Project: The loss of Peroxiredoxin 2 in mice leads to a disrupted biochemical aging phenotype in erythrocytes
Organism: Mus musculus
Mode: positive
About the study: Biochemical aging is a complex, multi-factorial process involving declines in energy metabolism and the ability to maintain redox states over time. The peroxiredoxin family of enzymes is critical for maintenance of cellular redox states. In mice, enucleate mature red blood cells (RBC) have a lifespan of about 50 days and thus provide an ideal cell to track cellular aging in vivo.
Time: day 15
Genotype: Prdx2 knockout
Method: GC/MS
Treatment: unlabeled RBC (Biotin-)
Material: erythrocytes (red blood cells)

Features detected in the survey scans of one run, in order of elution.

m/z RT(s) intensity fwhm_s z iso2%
118.1 932 6.5e4 1 - -
197.2 932 8.4e4 1 - -
132.6 932 1.8e5 3 - -
78.1 932 6.3e4 10 - -
280.0 933 1.1e5 1 - -
251.1 933 9.3e4 3 - -
326.0 933 1.3e5 2 - -
277.2 933 6.2e4 2 - -
268.1 933 9.0e4 2 - -
269.1 933 7.5e4 2 - -
103.0 933 7.2e4 3 - -
76.5 933 7.1e4 2 - -
266.1 933 9.7e4 1 - -
195.0 933 7.8e4 1 - -
489.2 934 9.4e4 2 - -
146.3 934 9.2e4 1 - -
55.1 934 6.9e4 4 - -
205.8 934 1.9e5 4 - -
133.3 934 1.7e5 2 - -
279.5 934 6.6e4 2 - -
210.1 934 8.8e4 2 - -
95.3 934 8.4e4 2 - -
414.8 934 6.7e4 2 - -
253.1 935 9.2e4 1 - -
344.1 935 6.1e4 4 - -
268.2 935 8.3e4 2 - -
401.0 935 9.9e4 1 - -
72.1 935 1.5e5 4 - -
177.1 935 1.1e5 9 - -
280.1 935 9.8e4 2 - -
179.1 935 7.4e4 1 - -
339.4 936 9.3e4 2 - -
284.2 936 8.2e4 8 - -
329.1 936 7.3e4 2 - -
220.4 936 6.5e4 1 - -
328.1 936 1.2e5 1 - -
130.9 936 8.8e4 2 - -
148.1 937 1.7e5 2 - -
146.3 937 1.3e5 2 - -
149.3 937 7.0e4 2 - -
131.9 937 6.6e4 1 - -
222.1 938 7.2e4 3 - -
428.8 938 1.0e5 2 - -
204.0 938 7.8e4 3 - -
326.4 938 7.5e4 2 - -
340.4 938 1.5e5 2 - -
280.4 938 1.5e5 2 - -
132.2 939 1.1e5 2 - -
177.2 939 9.9e4 2 - -
429.9 939 7.6e4 3 - -
253.1 939 7.0e4 3 - -
324.1 939 8.8e4 2 - -
131.2 939 8.2e4 1 - -
313.2 939 6.3e4 2 - -
431.2 939 8.6e4 1 - -
146.1 939 7.8e4 2 - -
134.1 939 7.7e4 6 - -
195.1 939 6.7e4 4 - -
129.1 939 6.1e4 1 - -
210.1 940 8.1e4 4 - -
145.2 940 9.6e4 2 - -
223.2 940 7.4e4 2 - -
205.5 940 2.0e5 3 - -
269.2 940 7.6e4 3 - -
415.3 940 6.7e4 2 - -
220.8 940 1.7e5 2 - -
197.1 940 6.8e4 3 - -
324.6 941 9.5e4 1 - -
57.1 941 6.5e4 1 - -
131.1 941 9.7e4 2 - -
329.1 941 6.7e4 2 - -
295.1 941 6.1e4 1 - -
77.9 941 9.0e4 1 - -
401.1 941 8.5e4 2 - -
145.5 941 7.5e4 2 - -
115.1 941 6.8e4 6 - -
430.2 942 8.8e4 10 - -
119.1 942 9.5e4 2 - -
339.6 942 7.8e4 1 - -
190.6 942 2.0e5 2 - -
131.1 942 9.7e4 3 - -
76.0 942 6.3e4 3 - -
206.0 943 2.7e5 5 - -
179.1 943 8.3e4 1 - -
89.1 943 7.2e4 3 - -
163.1 943 9.8e4 1 - -
95.3 943 9.5e4 2 - -
203.1 943 6.5e4 4 - -
280.0 943 1.0e5 3 - -
195.1 943 7.6e4 4 - -
57.1 943 6.2e4 2 - -
161.0 944 6.9e4 2 - -
223.2 944 8.0e4 2 - -
194.1 944 7.6e4 3 - -
249.0 944 1.2e5 8 - -
132.4 944 1.5e5 3 - -
311.2 944 8.3e4 3 - -
299.1 944 6.1e4 1 - -
204.3 945 9.3e4 2 - -
117.1 945 7.9e4 2 - -
357.2 945 7.6e4 2 - -
325.3 945 1.2e5 2 - -
280.3 945 1.0e5 4 - -
253.1 945 9.0e4 4 - -
329.2 945 7.4e4 1 - -
205.2 945 2.0e5 4 - -
190.5 945 1.3e5 2 - -
163.0 946 1.2e5 1 - -
268.1 946 7.3e4 4 - -
71.0 946 6.5e4 1 - -
265.1 946 2.0e5 10 - -
65.8 946 7.0e4 1 - -
145.9 946 7.4e4 1 - -
354.7 947 8.8e4 3 - -
328.0 947 7.0e4 2 - -
265.9 947 6.5e4 3 - -
401.1 947 8.0e4 5 - -
251.0 947 7.6e4 6 - -
96.8 948 1.1e5 3 - -
269.2 948 7.3e4 2 - -
119.1 948 9.8e4 2 - -
210.1 948 9.0e4 3 - -
314.2 948 6.5e4 1 - -
72.2 948 1.8e5 2 - -
176.8 948 1.0e5 2 - -
145.2 948 9.1e4 2 - -
268.3 948 6.1e4 1 - -
219.2 949 7.7e4 2 - -
97.1 949 7.7e4 1 - -
339.4 949 6.3e4 5 - -
340.2 949 1.4e5 2 - -
190.2 949 8.4e4 2 - -
342.8 949 9.0e4 2 - -
96.8 949 9.0e4 3 - -
279.8 949 6.9e4 5 - -
326.1 950 1.2e5 3 - -
354.7 950 9.8e4 2 - -
428.6 950 1.0e5 2 - -
279.1 950 8.4e4 4 - -
206.1 950 2.9e5 1 - -
284.2 950 7.9e4 1 - -
115.2 950 7.5e4 1 - -
148.9 950 7.0e4 1 - -
118.5 951 6.6e4 2 - -
132.2 951 9.1e4 2 - -
269.0 951 7.0e4 5 - -
97.2 951 6.9e4 3 - -
81.0 951 6.2e4 5 - -
96.0 952 3.0e5 2 - -
103.1 952 1.1e5 1 - -
344.1 952 7.4e4 3 - -
340.6 952 2.3e5 2 - -
71.1 952 7.5e4 3 - -
129.2 953 9.0e4 2 - -
279.5 953 6.7e4 4 - -
55.2 953 8.6e4 2 - -
266.2 953 7.5e4 2 - -
313.3 953 6.8e4 1 - -
312.3 953 1.4e5 3 - -
149.2 953 9.6e4 3 - -
431.2 953 7.0e4 1 - -
87.1 953 6.6e4 1 - -
339.4 954 1.0e5 3 - -
134.1 954 8.5e4 4 - -
145.2 954 6.8e4 3 - -
128.7 954 6.4e4 3 - -
96.7 954 9.7e4 3 - -
328.1 954 8.7e4 2 - -
310.8 954 8.7e4 2 - -
340.0 954 7.7e4 3 - -
220.2 954 6.7e4 2 - -
179.0 954 6.5e4 1 - -
325.1 954 2.1e5 2 - -
193.9 954 8.3e4 7 - -
428.7 954 1.0e5 2 - -
75.6 954 6.6e4 1 - -
356.1 955 9.8e4 4 - -
135.1 955 1.4e5 3 - -
148.9 955 7.8e4 1 - -
503.3 955 7.4e4 1 - -
326.0 955 1.2e5 6 - -
117.0 955 9.0e4 4 - -
205.5 955 1.9e5 5 - -
249.1 955 1.3e5 2 - -
326.6 955 1.2e5 2 - -
190.3 955 1.2e5 1 - -
402.2 955 6.2e4 1 - -
72.1 956 1.3e5 5 - -
146.3 956 1.1e5 3 - -
163.0 956 9.1e4 1 - -
222.2 956 7.1e4 5 - -
204.1 956 6.9e4 5 - -
131.2 956 7.5e4 3 - -
430.2 956 1.0e5 2 - -
195.2 956 7.0e4 2 - -
204.9 956 1.2e5 3 - -
119.0 956 1.1e5 7 - -
431.1 956 7.0e4 4 - -
197.1 956 6.6e4 2 - -
280.3 957 1.7e5 2 - -
